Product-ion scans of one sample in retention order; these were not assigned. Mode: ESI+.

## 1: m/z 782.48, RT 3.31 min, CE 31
1) 470.24, 12
2) 569.25, 52
3) 599.35, 138
4) 600.50, 26
5) 616.26, 49
6) 624.95, 22
7) 660.39, 32
8) 665.58, 21
9) 668.21, 17
10) 674.51, 421
11) 686.37, 265
12) 687.35, 63
13) 709.75, 28
14) 710.36, 18
15) 714.81, 26
16) 715.52, 11
17) 724.01, 999
18) 725.15, 23
19) 747.75, 26
20) 759.57, 17
21) 761.48, 11
22) 764.23, 12
23) 764.97, 12

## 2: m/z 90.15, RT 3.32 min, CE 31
1) 57.10, 78
2) 57.98, 20
3) 60.47, 90
4) 61.91, 999
5) 72.02, 826
6) 73.23, 40
7) 90.13, 49

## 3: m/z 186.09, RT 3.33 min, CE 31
1) 83.19, 23
2) 85.16, 24
3) 97.13, 26
4) 104.09, 22
5) 109.48, 52
6) 110.10, 797
7) 111.17, 101
8) 112.19, 32
9) 115.15, 19
10) 121.23, 26
11) 123.08, 169
12) 125.06, 47
13) 126.13, 69
14) 127.14, 26
15) 129.42, 23
16) 130.18, 31
17) 131.18, 22
18) 138.16, 85
19) 139.14, 247
20) 140.14, 293
21) 141.08, 69
22) 142.02, 29
23) 143.12, 71
24) 149.15, 97
25) 151.17, 83
26) 153.12, 95
27) 154.01, 77
28) 155.15, 30
29) 156.56, 18
30) 157.21, 161
31) 158.05, 82
32) 159.21, 20
33) 167.08, 999
34) 168.24, 434
35) 169.07, 649
36) 170.11, 145

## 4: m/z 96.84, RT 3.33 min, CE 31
1) 53.51, 16
2) 55.11, 397
3) 67.16, 74
4) 68.49, 98
5) 69.17, 648
6) 79.10, 999
7) 88.30, 58
8) 97.07, 62

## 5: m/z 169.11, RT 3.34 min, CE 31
1) 107.16, 16
2) 109.17, 12
3) 113.07, 18
4) 123.14, 29
5) 124.20, 26
6) 136.98, 79
7) 140.24, 10
8) 141.12, 68
9) 150.14, 805
10) 151.18, 999
11) 152.14, 12

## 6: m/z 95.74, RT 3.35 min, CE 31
1) 63.13, 77
2) 67.18, 999
3) 68.19, 209
4) 69.19, 36
5) 78.10, 50
6) 81.21, 45

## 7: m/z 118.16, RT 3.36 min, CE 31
1) 72.11, 999

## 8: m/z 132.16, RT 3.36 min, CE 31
1) 86.12, 999
2) 114.05, 11

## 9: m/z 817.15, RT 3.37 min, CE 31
1) 270.07, 115
2) 274.17, 67
3) 302.01, 104
4) 319.14, 495
5) 320.20, 76
6) 330.31, 107
7) 369.22, 97
8) 387.19, 543
9) 388.23, 79
10) 429.19, 83
11) 430.18, 62
12) 447.29, 253
13) 448.24, 51
14) 583.31, 699
15) 584.40, 138
16) 590.66, 49
17) 594.05, 123
18) 604.31, 70
19) 624.08, 118
20) 649.13, 179
21) 655.34, 56
22) 658.10, 200
23) 672.29, 82
24) 696.44, 175
25) 697.41, 64
26) 701.09, 48
27) 731.56, 113
28) 749.64, 154
29) 758.53, 999
30) 759.33, 286
31) 760.29, 225
32) 783.46, 60
33) 790.63, 98
34) 799.59, 539
35) 800.44, 157
36) 808.07, 50

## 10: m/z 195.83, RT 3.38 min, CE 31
1) 89.08, 15
2) 133.10, 15
3) 137.20, 13
4) 149.08, 16
5) 150.27, 12
6) 151.06, 34
7) 153.21, 11
8) 154.17, 18
9) 163.93, 999
10) 167.07, 17
11) 177.01, 46
12) 178.04, 76
13) 178.99, 25
14) 181.51, 23

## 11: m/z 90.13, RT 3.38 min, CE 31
1) 57.09, 57
2) 58.10, 40
3) 59.30, 13
4) 61.12, 149
5) 62.02, 778
6) 72.04, 999
7) 73.12, 72

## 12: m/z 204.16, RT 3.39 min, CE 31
1) 158.12, 681
2) 185.99, 999
3) 187.13, 12

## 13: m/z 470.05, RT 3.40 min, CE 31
1) 261.35, 14
2) 283.19, 16
3) 292.08, 19
4) 303.10, 25
5) 307.05, 16
6) 351.06, 20
7) 352.24, 17
8) 353.24, 27
9) 355.42, 13
10) 358.03, 13
11) 378.84, 17
12) 381.29, 15
13) 393.86, 16
14) 396.12, 999
15) 397.15, 278
16) 398.16, 67
17) 399.23, 40
18) 407.10, 49
19) 408.16, 50
20) 408.94, 18
21) 423.05, 225
22) 424.20, 72
23) 425.13, 115
24) 427.05, 28
25) 436.91, 21
26) 438.56, 30
27) 439.26, 25
28) 442.40, 22
29) 443.23, 15
30) 448.65, 28
31) 451.20, 154
32) 452.21, 261
33) 453.28, 96
34) 454.43, 21
35) 456.18, 15
36) 461.26, 38

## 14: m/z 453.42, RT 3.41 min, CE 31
1) 209.21, 127
2) 210.23, 46
3) 226.24, 69
4) 227.25, 12
5) 336.28, 78
6) 337.27, 21
7) 343.43, 12
8) 417.36, 16
9) 418.37, 10
10) 435.36, 999
11) 436.36, 336

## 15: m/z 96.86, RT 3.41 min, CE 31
1) 54.99, 519
2) 67.23, 117
3) 68.16, 106
4) 69.12, 999
5) 79.14, 858
6) 80.23, 41
7) 97.24, 73

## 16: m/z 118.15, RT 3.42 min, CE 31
1) 72.10, 999

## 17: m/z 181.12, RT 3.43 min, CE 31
1) 132.35, 22
2) 133.19, 584
3) 134.13, 999
4) 135.12, 293
5) 136.18, 32
6) 149.04, 30
7) 160.95, 23
8) 162.00, 36
9) 163.04, 30

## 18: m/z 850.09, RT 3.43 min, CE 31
1) 631.55, 165
2) 660.29, 82
3) 674.21, 145
4) 709.89, 86
5) 714.64, 65
6) 717.87, 70
7) 723.61, 214
8) 742.60, 112
9) 743.31, 65
10) 746.04, 80
11) 747.02, 66
12) 751.76, 301
13) 752.43, 721
14) 759.66, 184
15) 760.64, 71
16) 769.74, 62
17) 773.11, 72
18) 775.82, 414
19) 776.58, 81
20) 778.87, 75
21) 779.51, 101
22) 782.15, 107
23) 784.41, 261
24) 785.30, 999
25) 786.69, 140
26) 805.87, 182
27) 809.31, 150
28) 810.09, 111
29) 814.98, 99
30) 828.65, 121
31) 832.07, 525
32) 833.11, 65
33) 833.97, 81
34) 837.18, 107
35) 837.79, 132
36) 838.91, 100

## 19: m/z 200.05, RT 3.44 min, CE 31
1) 74.21, 153
2) 88.09, 14
3) 100.14, 59
4) 110.35, 20
5) 111.13, 32
6) 117.10, 23
7) 121.17, 15
8) 123.98, 81
9) 125.07, 183
10) 126.18, 37
11) 135.13, 22
12) 137.06, 23
13) 138.47, 13
14) 139.10, 51
15) 140.20, 23
16) 143.20, 13
17) 152.29, 29
18) 153.42, 55
19) 154.07, 620
20) 155.11, 20
21) 157.10, 36
22) 158.16, 16
23) 159.65, 12
24) 163.19, 38
25) 164.21, 13
26) 167.03, 78
27) 168.19, 43
28) 169.05, 17
29) 170.13, 19
30) 171.24, 41
31) 172.13, 36
32) 173.14, 16
33) 180.55, 32
34) 181.21, 341
35) 182.16, 999
36) 183.15, 309

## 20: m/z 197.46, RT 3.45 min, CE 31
1) 124.03, 999
2) 135.14, 16
3) 136.20, 17
4) 151.14, 17
5) 152.05, 46
6) 154.08, 10
7) 164.21, 30
8) 165.15, 38
9) 166.19, 43
10) 168.16, 37
11) 169.26, 18
12) 170.18, 41
13) 178.18, 14
14) 179.13, 114
15) 180.12, 176
16) 181.10, 175

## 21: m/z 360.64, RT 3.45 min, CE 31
1) 134.84, 45
2) 181.10, 38
3) 193.18, 62
4) 219.24, 34
5) 269.30, 47
6) 271.01, 63
7) 276.18, 47
8) 285.70, 63
9) 289.29, 60
10) 298.30, 119
11) 299.11, 44
12) 299.92, 36
13) 301.22, 71
14) 303.48, 72
15) 311.16, 53
16) 312.24, 308
17) 313.24, 657
18) 314.26, 308
19) 316.32, 141
20) 317.11, 999
21) 318.35, 90
22) 325.40, 80
23) 327.66, 59
24) 328.56, 128
25) 330.30, 89
26) 331.27, 47
27) 332.08, 48
28) 333.22, 33
29) 334.13, 57
30) 337.31, 46
31) 340.08, 34
32) 341.08, 132
33) 342.25, 270
34) 343.22, 258
35) 346.37, 98
36) 353.80, 54

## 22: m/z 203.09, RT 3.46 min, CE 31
1) 70.10, 15
2) 107.09, 10
3) 113.19, 18
4) 114.17, 31
5) 125.22, 26
6) 129.21, 29
7) 133.14, 19
8) 139.01, 12
9) 143.96, 31
10) 147.08, 15
11) 156.31, 86
12) 157.11, 74
13) 158.99, 999
14) 160.08, 60
15) 161.17, 10
16) 165.96, 40
17) 167.05, 55
18) 168.08, 16
19) 170.41, 38
20) 180.15, 14
21) 184.20, 78
22) 185.12, 90
23) 186.12, 21
24) 187.25, 10
25) 203.11, 15

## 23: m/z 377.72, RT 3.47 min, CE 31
1) 134.21, 149
2) 135.11, 899
3) 151.13, 348
4) 152.35, 291
5) 161.78, 176
6) 197.19, 295
7) 216.17, 148
8) 236.26, 154
9) 241.85, 635
10) 243.05, 447
11) 267.17, 271
12) 268.27, 659
13) 269.22, 405
14) 270.36, 396
15) 287.34, 159
16) 304.11, 186
17) 305.04, 171
18) 312.26, 201
19) 313.39, 335
20) 314.31, 216
21) 315.08, 145
22) 316.26, 156
23) 328.93, 152
24) 330.65, 564
25) 331.42, 264
26) 333.17, 999
27) 334.19, 707
28) 335.24, 302
29) 348.10, 185
30) 358.10, 192
31) 359.14, 636
32) 360.24, 787
33) 361.14, 776
34) 363.94, 295
35) 369.29, 322
36) 370.04, 166

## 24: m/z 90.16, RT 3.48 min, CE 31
1) 57.13, 41
2) 58.05, 28
3) 59.12, 24
4) 60.20, 36
5) 61.37, 404
6) 62.09, 758
7) 72.14, 999
8) 73.26, 25
9) 90.08, 50

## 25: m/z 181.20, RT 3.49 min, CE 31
1) 132.22, 49
2) 133.13, 618
3) 134.14, 999
4) 135.09, 275
5) 136.09, 26
6) 149.02, 35
7) 160.92, 28
8) 161.98, 34
9) 163.11, 17

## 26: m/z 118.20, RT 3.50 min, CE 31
1) 72.15, 999

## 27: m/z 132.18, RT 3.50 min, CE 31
1) 86.13, 999

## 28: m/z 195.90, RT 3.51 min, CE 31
1) 89.16, 15
2) 133.21, 12
3) 135.22, 15
4) 137.14, 16
5) 149.14, 19
6) 150.15, 17
7) 151.04, 42
8) 153.14, 13
9) 154.13, 30
10) 163.30, 173
11) 163.98, 999
12) 165.08, 13
13) 167.08, 24
14) 168.22, 17
15) 177.18, 67
16) 178.07, 77
17) 179.07, 22
18) 181.96, 10

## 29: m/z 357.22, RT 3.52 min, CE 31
1) 295.50, 14
2) 339.14, 16
3) 340.15, 999
4) 340.86, 34
5) 348.60, 879
6) 349.45, 11

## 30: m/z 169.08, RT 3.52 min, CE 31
1) 107.21, 23
2) 109.13, 22
3) 111.19, 10
4) 123.12, 42
5) 136.95, 100
6) 140.21, 12
7) 141.17, 92
8) 150.13, 866
9) 151.08, 999
10) 152.13, 18

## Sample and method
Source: Rattus norvegicus
Instrument: Thermo Q Exactive Orbitrap
Method: positive mode, reversed phase C18-PFP
Material: brain tissue
This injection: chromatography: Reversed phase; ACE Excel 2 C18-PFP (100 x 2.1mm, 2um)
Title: Cocaine administration and withdrawal
Repository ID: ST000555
